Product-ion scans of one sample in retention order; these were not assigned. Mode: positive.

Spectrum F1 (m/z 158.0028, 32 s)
78.9972 17.1, 97.0077 47.2, 98.0965 4.9, 106.9920 84.5, 125.0025 100.0, 158.0028 3.6

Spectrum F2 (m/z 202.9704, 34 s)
82.0138 10.3, 84.9598 43.1, 88.9526 30.8, 97.0074 20.9, 100.0244 64.6, 118.0351 15.4, 143.9972 12.4, 149.0214 8.7, 162.0077 44.8, 164.9918 14.2, 179.9810 100.0, 192.9871 42.7, 197.9917 58.4, 202.9710 29.8

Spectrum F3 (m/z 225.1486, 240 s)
103.0390 27.7, 107.0856 100.0, 109.0648 24.5, 109.1012 69.3, 119.0854 15.5, 123.0806 22.4, 133.1013 53.0, 149.0597 44.2, 149.0960 19.1, 151.1118 55.5, 165.0915 17.6, 181.0862 18.8, 207.1003 20.2, 225.1467 60.5

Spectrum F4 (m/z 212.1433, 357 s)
105.0336 22.4, 106.0369 37.9, 149.0599 21.9, 150.0632 87.7, 212.1436 100.0

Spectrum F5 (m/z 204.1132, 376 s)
134.0714 75.6, 176.1072 11.2, 204.1150 100.0

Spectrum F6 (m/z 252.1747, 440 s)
121.0649 3.0, 149.0598 100.0, 179.0703 24.2, 220.1333 90.3

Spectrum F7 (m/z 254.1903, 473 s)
97.0650 3.2, 105.0336 55.8, 115.0755 11.3, 163.0755 100.0, 254.1906 43.2

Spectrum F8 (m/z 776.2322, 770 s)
91.0574 67.0, 149.0450 17.5, 167.0556 25.5, 223.0638 31.8, 225.0430 23.8, 268.9785 12.5, 281.0511 13.9, 285.0098 55.4, 299.0619 82.7, 355.0702 100.0, 359.0288 57.2, 371.1016 28.3, 373.0805 12.0, 429.0892 25.0

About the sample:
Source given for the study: environmental samples
Instrument: Q Exactive
Material: reef water dissolved organic matter
Setting: coral reef
Data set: Moorea2021 Diel PearlJam Recharge
MassIVE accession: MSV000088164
